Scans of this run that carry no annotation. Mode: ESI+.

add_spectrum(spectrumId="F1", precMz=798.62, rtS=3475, data={184.0752: 100, 185.0282: 15, 738.5106: 11, 739.5677: 8, 755.5285: 9})

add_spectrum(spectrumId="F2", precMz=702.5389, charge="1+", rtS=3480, data={313.2837: 17, 339.3216: 20, 364.2715: 81, 390.2924: 100, 684.6160: 25})

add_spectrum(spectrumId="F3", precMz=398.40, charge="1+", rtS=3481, data={338.3763: 100})

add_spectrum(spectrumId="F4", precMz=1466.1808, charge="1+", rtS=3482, data={720.6672: 95, 734.6752: 14, 746.6775: 100, 760.7119: 16, 903.7554: 8, 929.7489: 8, 1407.2350: 7})

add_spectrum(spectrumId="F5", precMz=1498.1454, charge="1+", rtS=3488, data={384.6719: 26, 604.7480: 46, 680.2509: 20, 721.8600: 56, 723.8855: 38, 745.6829: 34, 748.6892: 43, 749.7753: 90, 750.8715: 70, 752.8285: 35, 772.8424: 29, 777.0258: 38, 779.0277: 31, 931.4425: 52, 967.7020: 26, 1125.9075: 100, 1481.2012: 24, 1498.1674: 76})

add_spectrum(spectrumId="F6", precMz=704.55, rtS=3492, data={184.0725: 73, 227.1996: 81, 255.2307: 100, 283.2619: 98, 311.2928: 81, 313.2724: 11, 314.2754: 18, 315.2783: 11, 339.2877: 14, 340.2910: 30, 341.2939: 16, 365.2608: 4, 592.3597: 7, 648.4247: 6})

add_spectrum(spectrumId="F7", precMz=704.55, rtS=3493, data={184.0687: 9, 227.2660: 13, 255.2632: 18, 283.2889: 20, 311.3187: 18, 313.2908: 8, 314.3033: 15, 339.3007: 16, 340.3323: 27, 341.3439: 17, 364.3159: 76, 365.2991: 100, 366.2648: 60, 390.3169: 44, 391.2820: 84, 392.2847: 53, 563.5521: 52, 686.6209: 62})

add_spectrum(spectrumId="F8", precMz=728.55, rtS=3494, data={339.3563: 9, 363.3510: 14, 364.3490: 83, 365.3081: 100, 366.2843: 45, 390.3076: 47, 587.6104: 53, 710.6345: 38})

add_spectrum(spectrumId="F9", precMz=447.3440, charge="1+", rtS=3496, data={85.0701: 29, 99.0901: 22, 141.0967: 89, 149.0093: 7, 289.0872: 100, 307.1904: 36})

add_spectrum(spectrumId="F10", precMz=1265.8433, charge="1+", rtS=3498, data={361.3158: 12, 363.2634: 7, 598.5124: 10, 744.6702: 8, 782.7178: 9, 812.8230: 10, 825.0748: 12, 825.8618: 10, 826.7834: 100, 840.9177: 9, 895.8261: 8, 1009.6998: 11, 1090.1294: 13, 1154.9430: 14, 1158.8168: 10, 1180.6315: 13, 1247.9647: 52, 1249.0632: 14})

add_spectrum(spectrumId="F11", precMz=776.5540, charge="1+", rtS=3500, data={385.2874: 33, 392.2848: 100, 635.5258: 4, 758.5602: 15})

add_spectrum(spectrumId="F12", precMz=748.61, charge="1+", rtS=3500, data={184.0352: 100, 185.0654: 28, 186.0493: 10})

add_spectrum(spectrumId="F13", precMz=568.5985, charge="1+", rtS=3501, data={296.3513: 11, 312.3166: 10, 532.6901: 7, 550.6656: 100, 551.6289: 56})

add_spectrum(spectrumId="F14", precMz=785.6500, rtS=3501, data={184.0794: 100, 725.5743: 11, 726.5743: 23, 767.6545: 17})

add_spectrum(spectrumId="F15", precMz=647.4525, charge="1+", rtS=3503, data={479.2284: 12, 479.2766: 6, 535.2661: 18, 535.3369: 100, 591.3458: 51, 591.4137: 19})

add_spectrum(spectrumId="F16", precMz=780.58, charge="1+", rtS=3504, data={390.3503: 91, 391.2995: 100, 392.2874: 44, 393.2751: 4, 394.3270: 4, 638.9299: 5, 639.6185: 87, 761.6333: 6, 762.6411: 27})

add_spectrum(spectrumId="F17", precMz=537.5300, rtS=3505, data={253.3014: 7, 281.3208: 100, 282.2761: 17, 299.2979: 30, 309.3612: 9, 519.5463: 14, 537.5348: 7})

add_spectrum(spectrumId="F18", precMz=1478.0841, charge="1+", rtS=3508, data={720.6614: 43, 721.6925: 8, 732.5793: 52, 733.6776: 67, 734.6880: 15, 735.5281: 16, 746.7643: 98, 747.6846: 100, 758.7059: 11, 759.6967: 30, 760.6537: 30, 761.7281: 17, 777.7554: 19, 903.6851: 30, 915.8622: 8, 929.8696: 7, 1237.8094: 9, 1351.1493: 9})

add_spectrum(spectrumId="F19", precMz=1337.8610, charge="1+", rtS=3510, data={630.9335: 11, 648.7108: 12, 770.6987: 39, 772.6822: 38, 792.4686: 19, 800.7149: 13, 851.8408: 12, 954.8499: 40, 972.0262: 28, 973.0361: 18, 1116.7100: 100, 1134.9460: 43, 1175.9595: 15, 1294.2905: 10, 1302.8348: 11, 1311.0807: 11, 1319.9395: 85, 1320.7870: 10})

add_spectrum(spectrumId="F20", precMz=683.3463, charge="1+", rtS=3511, data={291.3124: 12, 309.3113: 82, 340.0861: 27, 537.5853: 4, 552.6796: 5, 627.6534: 11, 664.8504: 9, 666.2471: 100})

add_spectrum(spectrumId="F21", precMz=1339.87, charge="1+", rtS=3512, data={568.7108: 7, 771.7928: 8, 772.6417: 100, 773.6691: 9, 774.7498: 11, 788.6984: 16, 800.8477: 5, 1321.8904: 12})

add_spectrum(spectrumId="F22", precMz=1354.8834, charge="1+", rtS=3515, data={566.6345: 9, 746.7138: 19, 747.7576: 6, 770.6625: 11, 771.6949: 9, 772.7829: 5, 786.6598: 34, 787.6622: 33, 788.6819: 100, 789.7543: 78, 814.7556: 5, 1272.0834: 5, 1324.8163: 7, 1337.1602: 11})

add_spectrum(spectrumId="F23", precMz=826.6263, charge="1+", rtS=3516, data={184.0612: 100, 307.2686: 15, 309.2859: 24, 767.6251: 17})

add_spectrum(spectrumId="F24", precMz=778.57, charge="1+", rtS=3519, data={364.3217: 5, 389.4136: 37, 390.3058: 100, 392.3300: 11, 393.3348: 8, 637.6359: 28, 760.6801: 16})

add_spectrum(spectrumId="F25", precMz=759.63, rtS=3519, data={184.0773: 100, 618.6113: 54, 741.7059: 18})

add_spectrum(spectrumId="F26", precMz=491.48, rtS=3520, data={95.0848: 47, 109.1006: 85, 111.1163: 30, 113.0591: 93, 123.1163: 86, 127.0748: 36, 137.0954: 40, 137.1319: 82, 141.0904: 34, 151.1111: 31, 151.1474: 74, 155.1060: 61, 165.1631: 39, 169.1216: 34, 179.1423: 37, 197.1528: 40, 473.4694: 45, 491.4797: 100})

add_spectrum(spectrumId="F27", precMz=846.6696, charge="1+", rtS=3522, data={184.1131: 34, 660.7250: 6, 661.7188: 56, 705.7014: 100, 787.6959: 10, 788.7296: 22})

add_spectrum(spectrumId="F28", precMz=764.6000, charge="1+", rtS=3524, data={184.0856: 100, 185.0606: 29, 186.0754: 12, 378.3903: 5})

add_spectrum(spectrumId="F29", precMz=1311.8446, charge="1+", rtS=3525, data={523.4357: 4, 566.6545: 10, 569.3175: 6, 570.6262: 5, 606.0228: 5, 745.7766: 11, 746.8050: 100, 747.7520: 74, 772.7886: 24, 773.8682: 17, 788.7818: 41, 789.7209: 51, 1091.9418: 7, 1151.1548: 7, 1179.1016: 4, 1295.2532: 12, 1296.0615: 7})

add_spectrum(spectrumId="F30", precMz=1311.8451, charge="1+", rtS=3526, data={566.5738: 5, 604.6559: 5, 744.7371: 5, 746.6843: 100, 760.7864: 5, 772.7297: 29, 788.7474: 69, 971.8359: 5, 1091.1063: 5, 1108.8577: 8, 1282.0111: 4, 1294.0518: 10})

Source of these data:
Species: Homo sapiens
Mass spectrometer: LTQ Orbitrap Velos
Sample: material: primary human microvascular endothelial cells; extract: MPLEx chloroform phase (lipids); treatment: icMERS-CoV infection; time: 0 h; method: lipidomics, positive mode, HSS T3 column, LTQ Orbitrap Velos
Title: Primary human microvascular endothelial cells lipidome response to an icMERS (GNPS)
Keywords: omics, lipidomics, MERS-CoV
